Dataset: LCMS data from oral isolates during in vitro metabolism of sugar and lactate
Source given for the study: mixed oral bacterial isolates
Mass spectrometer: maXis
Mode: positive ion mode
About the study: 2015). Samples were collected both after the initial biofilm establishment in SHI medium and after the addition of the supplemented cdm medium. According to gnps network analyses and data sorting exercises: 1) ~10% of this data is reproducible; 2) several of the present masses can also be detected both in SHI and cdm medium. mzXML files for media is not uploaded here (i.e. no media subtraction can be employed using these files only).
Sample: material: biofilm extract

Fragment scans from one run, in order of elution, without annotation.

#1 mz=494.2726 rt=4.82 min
494.2673:100 256.9402:12 430.3592:11 463.0917:11 210.1181:11 354.0589:10 347.9664:10 491.7548:10 362.9403:10 365.0514:10 347.0464:10 484.2698:10 436.1794:10 474.0594:10 135.0981:9 196.0782:9 491.2726:9 342.9727:9 391.0666:9 455.9927:9 133.0862:9 323.2337:9

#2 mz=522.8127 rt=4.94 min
415.7596:100 522.8087:66 416.2632:50 416.7589:43 129.1003:36 169.1301:35 311.1680:33 197.1267:33 457.2616:29 215.1043:28 120.0795:28 503.3004:27 169.0989:23 234.1239:23 373.2852:23 248.1954:18 400.4417:18 132.1055:18 430.9003:17 329.9774:17 443.2614:16 167.9888:15

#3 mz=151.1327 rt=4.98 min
135.1038:100 134.0963:31 151.1299:25 136.1078:18 120.0785:11 118.0293:7 118.0682:6 117.9969:6 118.9826:6 121.0801:6 136.9271:5 105.0986:5 146.9961:5 115.0580:5 108.0840:5 131.0508:4 137.1135:4 133.0909:4 135.9786:4 135.9276:3 137.0156:2

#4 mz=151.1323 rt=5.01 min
135.1037:100 134.0962:42 151.1320:27 136.1062:18 120.0791:16 91.0581:10 121.0844:8 122.0939:8 132.9853:7 132.0780:6 86.0845:6 132.0025:6 117.0024:5 133.0840:5 139.0686:5 134.9178:3

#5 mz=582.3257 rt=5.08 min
332.0919:100 414.9067:92 440.1075:88 537.2911:85 423.4510:84 210.1209:82 521.1849:78 359.9625:75 404.1537:74 469.0076:71 489.9985:69 558.0012:69 571.3133:69 486.0987:66 516.2172:66 323.1513:65 458.9850:65 320.0286:64 342.9616:64 449.4799:62 131.0689:61 221.1345:61

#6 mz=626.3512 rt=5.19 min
623.0291:100 624.0311:65 626.3445:23 541.0066:13 291.9321:11 622.0317:10 622.9629:10 443.9192:9 477.9841:9 542.0074:9 280.0089:9 400.9075:8 589.8465:8 615.8574:8 575.9845:8 560.0094:7 287.0460:7 388.0302:7 395.9737:7 245.9399:7 488.8273:7 288.9407:6

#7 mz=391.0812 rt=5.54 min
391.0771:100 278.0783:42 319.7759:33 315.0707:33 239.0446:30 344.1051:30 257.0742:29 248.0710:28 260.0718:27 206.9723:27 247.0554:25 350.9911:25 354.9469:25 379.9266:25 254.0772:25 249.9700:24 279.0872:24 298.0093:24 377.0074:24 316.0713:23 335.3640:23 361.2777:23

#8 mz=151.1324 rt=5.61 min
135.1042:100 134.0968:27 151.1308:25 136.1084:13 132.0035:6 120.0770:6 112.9564:4 106.0658:4 149.1246:4 119.0151:4 128.9925:4 135.0727:3 123.1230:3 124.0764:3 122.0954:3 104.0524:3 137.1041:3 110.9748:3 125.1140:3 103.0540:3 108.0779:3 123.0082:3

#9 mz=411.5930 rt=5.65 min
391.0772:100 400.0820:38 166.9848:31 392.0772:27 401.0800:13 269.0700:12 257.0728:12 256.0811:11 276.0763:10 390.0814:9 279.0859:9 255.0764:8 270.0671:8 332.0670:8 167.9905:7 243.0688:7 278.0750:7 248.0680:7 249.0717:7 165.9767:6 362.0729:5 402.0915:5

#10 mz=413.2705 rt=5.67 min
391.0762:100 400.0807:38 255.0766:18 248.0678:16 241.0558:15 278.0789:15 392.0753:14 166.9859:14 332.0654:11 390.0765:11 243.0720:11 269.0801:10 242.0598:9 249.0765:9 388.2773:9 165.9787:8 167.9899:8 257.0750:8 236.0632:7 189.0527:7 393.0743:7 256.0899:7

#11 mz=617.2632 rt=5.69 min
297.1194:100 599.2404:76 331.9742:68 393.9738:65 600.2675:55 254.9376:54 558.0183:52 289.9373:51 298.9548:50 510.4773:49 439.5317:48 391.9683:48 265.9468:47 253.1391:46 386.7024:46 413.9735:46 243.9434:45 279.1139:45 455.9890:45 508.2180:45 617.2560:45 349.9505:44

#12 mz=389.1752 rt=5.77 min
166.9839:100 248.0646:93 257.0727:74 249.0728:70 247.9322:60 333.4135:52 315.1840:51 311.9559:49 378.6556:49 349.0031:49 261.0656:47 117.9558:47 326.0595:46 252.0732:45 268.0710:45 265.0746:43 278.0789:43 308.0035:43 245.0514:42 338.9600:42 323.0443:41 253.0664:41

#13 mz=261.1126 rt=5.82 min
261.1086:100 157.9745:12 202.0674:11 225.0464:10 256.9722:10 149.0153:10 221.0133:9 171.0775:9 158.9239:8 101.9539:8 186.0791:8 171.0151:7 259.1109:7 196.9207:7 257.0487:7 255.9969:6 251.0252:6 202.9907:6 220.9423:6 238.9401:6 241.1169:6 259.1494:6

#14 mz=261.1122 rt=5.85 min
261.1094:100 151.0214:11 176.9819:11 245.1511:11 206.0531:10 155.0565:10 227.0782:10 133.9716:10 180.9809:10 210.0576:9 254.9790:9 183.0268:9 226.9972:9 221.0370:9 187.9298:8 162.9026:8 174.9913:8 239.1740:8 217.0254:7 196.9961:7 219.1120:6 232.9334:6

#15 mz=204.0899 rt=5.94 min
202.2165:100 204.0882:16 164.9179:9 171.0515:8 176.1409:8 145.0073:8 162.9736:8 164.0374:7 157.0104:7 107.0848:7 115.9391:7 186.9407:7 124.9426:7 157.0478:7 128.1462:6 161.0080:6 160.9576:6 181.0237:5 130.9664:5 196.9709:5 161.0510:4 191.1601:3

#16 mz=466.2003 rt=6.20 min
466.1974:100 285.1213:19 406.1712:19 389.1472:18 304.1229:17 407.1844:14 378.1409:14 391.1486:13 464.1869:13 163.0881:13 333.1465:12 284.1152:12 198.0843:12 248.9863:11 323.1015:11 252.9081:10 283.0965:10 431.0616:10 203.1156:10 230.9664:10 436.4041:10 299.1306:10

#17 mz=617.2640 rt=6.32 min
297.1234:100 600.2554:100 597.0320:81 519.2698:78 588.0842:75 136.0761:73 166.0907:72 351.1890:72 560.3265:72 479.5136:68 496.1504:68 558.0005:68 235.7934:67 444.1210:66 458.0011:66 102.0705:65 228.1381:65 430.1283:63 124.9872:62 344.1608:62 599.2413:61 185.9598:60

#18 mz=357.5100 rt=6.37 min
236.0596:100 172.1173:40 237.0620:22 238.0544:22 288.1162:19 295.9655:18 329.9777:17 260.9436:16 332.0814:16 144.0170:16 229.9182:16 348.1116:15 285.9684:14 214.9461:13 258.9926:13 338.0887:13 293.9933:13 243.0173:12 269.9966:12 116.0614:12 224.0952:11 253.0095:11

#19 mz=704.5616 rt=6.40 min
644.0151:100 563.5302:22 239.7901:19 564.5436:17 664.2025:16 391.9056:15 184.0730:15 552.0286:15 280.0849:14 442.8008:14 282.1646:14 645.0181:14 155.0987:13 582.5424:13 431.8471:13 607.3463:13 524.2066:13 631.1515:13 634.6662:13 436.4665:12 383.1924:12 342.1994:12

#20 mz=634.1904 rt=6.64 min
634.1869:100 575.1687:33 573.1689:29 632.1779:21 603.1577:20 487.0920:15 403.9821:14 284.1538:14 554.6689:13 263.1019:12 413.1456:12 490.6732:12 146.0951:11 352.1145:11 475.8903:11 607.1697:11 267.1102:10 302.9045:10 320.1784:10 484.2055:10 574.1489:10 591.1848:10

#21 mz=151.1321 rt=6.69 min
135.1044:100 134.0963:35 151.1297:25 136.1070:15 120.0801:11 137.1113:7 123.0657:5 106.0673:4 119.0738:3 144.0003:3 110.0147:3 94.0859:3 128.9881:3 109.9855:3 133.0887:3 93.0675:3 138.0894:2 91.0540:2 107.0741:2 110.9745:2 132.0012:2 118.9848:2

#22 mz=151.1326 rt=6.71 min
135.1045:100 134.0970:36 136.1075:19 151.1301:18 120.0801:10 132.0026:4 106.0614:3 118.0640:3 110.0105:2 108.0811:2 128.9834:2 137.1125:2 109.0836:2 149.1247:2 107.0723:2

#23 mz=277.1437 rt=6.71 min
277.1415:100 170.0121:15 231.9505:15 231.9900:15 201.0486:14 112.9840:13 227.0634:13 194.9286:12 220.9928:11 136.9365:11 177.1330:11 180.0559:11 260.1726:11 198.9564:10 228.9656:10 207.0143:10 191.0392:9 219.0592:9 212.9898:8 212.9492:8 197.1108:8 213.9173:7

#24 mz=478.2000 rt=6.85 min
478.1943:100 460.1855:36 297.1221:26 376.1638:25 450.2009:24 298.1219:22 390.1769:20 269.1258:18 303.9168:15 316.1599:15 256.1212:15 386.9454:15 308.1049:14 277.0101:13 345.1879:13 374.1844:13 251.0600:13 330.1554:13 381.4102:13 418.1638:13 336.0242:13 411.1093:13

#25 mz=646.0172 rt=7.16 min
644.0097:100 581.2382:19 613.2638:12 582.2360:10 614.2689:9 494.2357:8 646.0141:6 562.2172:6 383.2314:6 462.1877:6 479.4178:5 269.1265:5 270.1273:5 297.1171:5 466.9545:5 499.3873:5 598.0244:5 207.9861:5 491.2068:5 611.2468:5 397.1670:5 445.6826:5

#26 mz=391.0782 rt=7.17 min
314.0933:100 149.0226:95 361.0095:89 389.2507:89 316.0892:88 389.2900:85 325.1223:84 338.0008:81 349.9109:80 366.1057:80 348.9977:79 268.0836:76 289.1440:76 374.7159:76 285.1074:75 358.2657:74 360.0097:74 291.1814:73 335.3132:71 245.0982:69 308.9823:67 321.0622:67

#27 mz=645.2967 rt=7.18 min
581.2388:100 582.2394:44 297.1206:39 613.2723:38 301.1545:38 494.2269:34 295.1081:31 298.1282:22 522.2223:21 493.2252:19 462.2036:17 492.2178:16 614.2721:16 563.2321:15 299.1322:13 523.2166:13 296.1098:12 464.2166:12 253.0936:12 285.1226:11 538.2543:11 460.1899:10

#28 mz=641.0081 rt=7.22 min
581.2376:100 494.2266:67 462.2005:55 613.2664:55 124.0833:47 253.0929:45 598.2289:37 516.0189:37 602.0192:37 522.2103:36 580.5268:34 208.1267:33 568.7291:31 174.1105:31 281.9608:30 446.1827:30 352.0810:29 625.2307:29 297.1351:28 342.1406:28 480.9878:28 311.1094:28

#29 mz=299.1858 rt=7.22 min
221.1407:100 257.2469:87 288.0959:79 250.9813:78 274.9801:76 257.0107:74 289.9297:71 131.0007:69 112.9840:68 261.9250:67 297.1959:65 164.1471:62 205.0888:59 185.0031:58 135.0774:57 224.0892:57 297.2839:57 215.1416:56 263.0664:55 279.0410:55 136.1203:54 265.1039:51

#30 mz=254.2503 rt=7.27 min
207.0657:100 159.0219:91 176.9846:87 139.1108:82 150.9921:78 154.9475:76 215.1123:76 142.0154:72 138.0916:71 192.1328:71 201.9204:71 100.0757:70 214.9839:68 205.1828:66 194.9429:65 229.9905:63 189.1650:61 182.1206:60 172.9779:59 251.9690:57 103.0217:51 215.0189:45

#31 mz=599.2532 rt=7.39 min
287.1384:100 227.1168:26 288.1447:22 269.1291:16 271.1091:16 272.1174:13 313.1101:9 186.0875:8 581.2291:8 210.0895:7 253.0997:7 287.0869:7 270.1276:6 483.2340:6 519.0207:6 289.1492:6 134.0547:6 117.0886:6 429.8396:6 402.3719:6 549.1009:5 225.0986:5

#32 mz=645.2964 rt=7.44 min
581.2393:100 582.2360:38 613.2701:24 614.2639:22 416.2014:20 494.2210:19 402.1804:18 435.1937:16 615.2656:16 304.1125:15 462.1992:15 566.2131:15 606.1573:14 434.1623:13 461.1585:13 444.1171:13 389.1707:13 466.6839:13 414.1659:12 484.9462:12 553.6714:12 295.1411:12

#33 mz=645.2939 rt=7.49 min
581.2371:100 462.1922:96 614.2764:65 462.2082:58 521.2219:54 582.2242:53 372.1624:47 353.0340:45 613.2703:44 492.8138:43 295.9553:40 583.2043:40 594.3607:39 176.0355:38 268.0967:38 425.0092:38 507.2007:38 260.1116:37 559.1355:37 378.1990:37 239.0665:36 606.1492:36

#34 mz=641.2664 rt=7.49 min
277.1018:100 440.9603:75 581.2896:63 327.9311:62 302.9878:59 309.0979:58 386.1799:55 507.9001:55 581.2384:55 623.2271:55 371.1277:55 494.2292:55 517.9557:50 328.1329:49 492.2131:49 296.1436:47 520.9493:47 603.1164:46 251.1138:45 419.1910:45 442.8220:44 566.2318:44

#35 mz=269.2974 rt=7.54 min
269.2973:100 213.2393:23 157.1694:21 267.1941:19 142.9656:17 131.0554:16 139.9783:15 130.1592:15 187.9490:14 208.9659:13 213.1727:12 259.1239:12 225.1421:11 179.0638:11 140.9147:10 145.9339:10 114.9193:10 118.9240:10 131.0007:9 160.9526:9 182.9973:9 213.1292:9

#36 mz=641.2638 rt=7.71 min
343.1316:100 581.2322:98 148.0767:61 257.1192:60 626.1768:60 177.1171:58 279.1208:58 611.2501:58 483.1246:53 359.1176:52 356.1031:51 311.1447:50 545.5809:50 286.0055:49 476.4507:48 619.1647:47 447.9923:47 616.9877:47 329.1178:46 417.9288:46 501.9658:46 395.2340:45

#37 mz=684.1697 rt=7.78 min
656.1652:100 657.1723:35 521.1371:27 638.1518:23 684.1660:16 639.1640:12 522.1401:9 654.1699:7 658.1790:7 595.1718:6 498.1472:6 579.1479:6 594.1655:6 643.9958:5 549.1661:5 655.1642:5 500.1589:5 616.1710:4 552.1737:4 535.1542:4 539.1531:4 501.1693:4

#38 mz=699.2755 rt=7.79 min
672.1335:100 673.1376:61 690.1482:44 691.1525:29 654.1129:28 616.1765:26 657.1149:20 617.1810:19 661.1530:18 281.1594:17 692.1382:17 666.6046:16 696.2513:16 392.0791:15 341.1438:15 446.2185:15 674.1450:15 313.1594:14 503.5455:14 670.1435:14 592.9060:14 619.1845:14

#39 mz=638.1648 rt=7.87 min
635.6516:100 636.1540:47 616.1730:42 635.1442:35 617.1796:32 598.9789:18 636.6519:18 558.1759:17 557.1690:16 190.1134:16 472.5620:16 572.1373:15 339.1874:15 358.1528:14 301.1201:14 633.1883:14 619.1895:14 618.1705:13 314.0969:13 472.3977:13 606.1308:13 627.1832:13

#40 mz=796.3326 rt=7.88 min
616.1711:100 617.1783:15 557.1556:13 618.1918:13 636.1363:10 614.1843:8 712.9390:7 664.1264:7 721.1299:7 450.5486:7 652.1578:7 555.2177:6 283.2054:6 557.1942:6 657.6174:6 317.1021:6 616.2933:6 721.8354:5 411.1580:5 622.0353:5 692.1142:5 749.1826:5

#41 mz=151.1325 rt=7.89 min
135.1039:100 134.0980:38 151.1318:29 136.1073:20 120.0790:8 122.0949:5 107.0787:3 94.0640:3 110.0053:3 95.0730:3 104.0525:3 121.0276:2 144.0528:2 119.0716:2 134.9409:2 105.0598:2 108.0769:2 106.0638:2

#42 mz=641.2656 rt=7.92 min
641.2607:100 313.1148:73 323.1006:72 355.1281:67 279.1141:29 539.4806:25 272.1121:25 287.1340:25 638.6636:24 136.0228:22 351.1071:22 315.1382:19 558.1852:19 561.6512:19 603.8253:19 236.0849:19 237.1134:19 430.1648:19 623.2469:19 136.0854:18 295.1102:18 310.1099:18

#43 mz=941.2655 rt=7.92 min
616.1736:100 617.1766:45 618.1846:30 615.1758:18 614.1846:18 537.8640:7 615.3871:7 559.1731:6 890.0856:6 656.8521:6 385.1546:6 722.6591:6 194.1131:6 534.9463:6 657.1837:6 556.1512:6 830.2096:6 633.3535:5 539.1478:5 615.2147:5 671.1108:5 766.2799:5

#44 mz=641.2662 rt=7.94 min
641.2591:100 313.1162:86 305.0943:53 323.1027:43 297.1411:35 557.1578:33 314.1234:32 505.2206:31 609.2386:31 567.5292:30 226.1317:30 291.1646:30 355.1227:30 462.8182:29 610.2339:28 329.1504:26 638.6605:26 280.0859:26 542.3644:26 639.1567:26 397.9370:26 254.1061:25

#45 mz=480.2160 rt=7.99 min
480.2120:100 284.1133:32 406.1690:21 465.1907:20 389.1518:20 362.0312:19 343.1363:19 332.0741:16 186.0955:15 347.1702:15 390.1465:15 238.0735:15 287.1171:15 237.1011:14 335.1420:14 315.1276:14 402.1402:14 478.1939:14 437.0780:14 449.1724:14 463.1714:14 123.0811:14

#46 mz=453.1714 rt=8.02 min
453.1658:100 398.1195:13 275.8520:12 397.0282:12 379.4694:11 246.9962:11 428.8539:10 373.9189:10 399.1168:10 294.9837:10 228.9686:9 349.0404:9 298.0436:9 321.9365:9 214.9577:9 200.8726:8 409.0178:8 448.9446:8 276.9869:8 433.1177:8 451.3979:8 406.1170:8

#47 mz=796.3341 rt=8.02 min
616.1750:100 617.1788:42 618.1786:17 558.1650:12 619.1809:11 665.6490:10 444.4021:9 198.0731:8 216.9816:8 439.1917:8 672.5472:8 634.1934:7 743.2403:7 620.0364:7 148.9959:7 657.1987:7 534.1409:7 615.0512:7 644.8596:7 698.1429:7 255.0681:7 602.1244:7

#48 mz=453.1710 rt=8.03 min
453.1649:100 355.0973:20 237.1042:17 256.9118:14 278.9546:13 302.9601:13 322.0937:12 406.2615:12 415.1380:12 431.9149:12 301.1407:12 267.1103:11 172.1179:11 404.0902:11 282.0162:10 172.0761:10 300.0433:10 337.0758:10 298.0481:9 254.8711:9 392.2446:9 211.1408:9

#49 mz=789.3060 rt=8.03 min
616.1748:100 617.1778:33 618.1785:14 557.1609:13 558.1626:8 614.1751:8 634.1887:7 615.1903:7 370.1418:4 576.0092:4 758.3399:4 616.2486:4 313.1149:3 621.2562:3 712.1049:3 775.5686:3 169.9888:3 331.0957:3 553.7461:3 646.1399:3 306.0927:3 312.9446:3

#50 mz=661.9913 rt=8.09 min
618.1801:100 617.1795:75 559.1680:42 558.1679:27 619.1782:26 557.1677:19 616.1766:14 314.1252:12 281.1295:11 659.9902:10 396.9651:10 271.1064:9 489.1803:9 532.6659:9 374.8472:9 505.9512:9 324.1293:9 487.9838:9 646.4277:9 469.1119:8 499.8503:8 604.1630:8

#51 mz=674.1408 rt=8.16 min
616.1745:100 617.1780:78 641.2692:32 558.1631:21 254.0966:19 168.0639:19 365.9499:19 494.1957:19 614.2376:19 133.0864:18 557.1622:18 227.1085:18 374.1386:18 300.1161:17 327.9997:17 294.0891:16 479.1829:16 269.1374:16 297.1275:16 378.8961:16 517.1682:16 544.4754:16

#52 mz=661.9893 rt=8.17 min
618.1776:100 617.1790:90 659.9830:78 558.1678:36 616.1743:34 661.9797:18 392.1581:16 596.2328:16 571.0956:15 574.4535:15 631.1621:14 551.4307:14 391.9178:14 466.0694:14 496.5721:14 595.1764:14 614.1588:14 560.9255:13 640.9948:13 357.0917:13 505.2040:13 598.9987:13

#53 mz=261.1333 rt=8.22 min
261.1294:100 228.0120:14 121.0341:11 230.0510:11 169.0870:10 172.1213:9 203.1404:9 98.9719:8 178.0347:8 217.1253:8 237.9803:8 194.9958:7 259.1560:7 219.1181:7 237.1257:6 142.0202:6 259.2776:6 182.9543:6 201.8498:5 171.9874:5 205.0461:5

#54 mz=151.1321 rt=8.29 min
135.1045:100 134.0961:30 151.1314:28 136.1066:17 120.0796:11 119.0717:4 118.0618:3 122.0896:3 115.0517:2 106.0597:2 137.1089:2 94.0589:2 132.0055:2 135.0589:2 133.0818:2

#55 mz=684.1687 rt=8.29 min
656.1654:100 657.1729:35 521.1454:20 579.1448:17 638.1464:16 612.1823:16 644.0060:16 684.1606:15 655.2786:15 571.5092:14 612.2611:14 637.9095:13 522.1204:13 584.9517:13 475.0053:13 550.1806:13 211.1235:13 282.0845:12 644.0522:12 473.1766:12 498.2363:12 519.1613:12

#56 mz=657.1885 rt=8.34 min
616.1761:100 617.1794:41 557.1655:31 614.1789:15 618.1822:15 558.1618:13 337.1003:8 559.1760:6 634.1870:6 555.1725:4 543.1498:4 544.1446:4 559.7036:4 345.1068:3 282.9911:3 556.1528:3 632.7278:3 343.1575:3 454.0023:3 615.9501:3 594.2444:3 609.2364:3

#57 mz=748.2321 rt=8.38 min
581.2375:100 297.1239:84 582.2420:25 748.2253:22 298.1285:16 129.0514:13 437.1894:13 666.1989:12 295.1065:11 224.0893:11 552.5854:11 713.7737:11 246.1307:11 280.1192:10 251.1088:10 225.1022:10 317.1482:10 464.9915:9 240.1293:9 520.2411:9 553.2687:9 446.1703:9

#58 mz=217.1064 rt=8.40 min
217.1059:100 105.0346:22 193.0077:20 106.0415:19 195.0487:17 192.0116:17 197.0114:16 137.0297:15 140.0117:15 174.9915:15 133.9331:14 132.9349:14 177.0033:14 165.0127:14 176.1385:14 156.9433:13 160.9896:13 188.0937:12 196.0506:12 118.9805:11 194.9431:8 139.0147:6

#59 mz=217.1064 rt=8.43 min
217.1030:100 179.0017:17 195.0459:11 192.9918:10 146.9962:10 174.9836:9 211.0050:9 197.0104:9 195.1266:8 105.0354:8 200.0134:8 92.9006:8 178.0454:8 149.0082:7 183.9976:7 165.9934:7 207.0774:6 135.9254:6 166.9846:5 160.9907:5

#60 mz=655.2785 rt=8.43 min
616.1769:100 617.1778:39 557.1619:28 618.1718:16 615.1861:8 558.1837:8 614.1826:7 337.1027:6 568.2219:6 559.1538:5 555.1624:5 554.0603:4 344.1722:4 527.1045:4 635.2053:4 342.2034:4 607.6265:4 177.1146:4 613.1727:4 492.0015:4 559.6065:4 338.1044:4

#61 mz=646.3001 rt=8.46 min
644.0090:100 613.2673:40 581.2401:15 416.1895:13 582.2407:12 631.1605:12 444.1899:11 321.0625:10 476.1762:9 557.1611:9 629.1387:9 521.2062:9 371.7634:8 546.1718:8 347.0914:8 509.2072:8 563.2327:8 327.1281:8 459.5616:8 295.1104:7 615.2685:7 343.1687:7

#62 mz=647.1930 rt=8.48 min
644.0067:100 581.2361:96 645.0166:54 613.2607:43 582.2361:39 647.1924:39 521.2277:33 522.2261:31 539.2296:27 614.2628:26 448.2249:26 297.1241:20 432.1860:20 506.1974:20 552.1868:19 339.2572:18 392.3158:17 445.2209:17 417.2010:17 524.1934:17 599.5443:17 632.1624:17

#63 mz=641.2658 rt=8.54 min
641.2574:100 476.1806:82 494.1945:27 477.1859:27 458.1718:15 609.2303:14 304.1178:14 495.1879:13 432.1841:12 343.1272:12 398.1479:12 297.1258:11 610.2330:11 434.1724:9 400.1712:9 249.0994:9 613.2604:8 372.1750:8 478.1796:8 344.1850:8 430.1766:8 196.0867:8
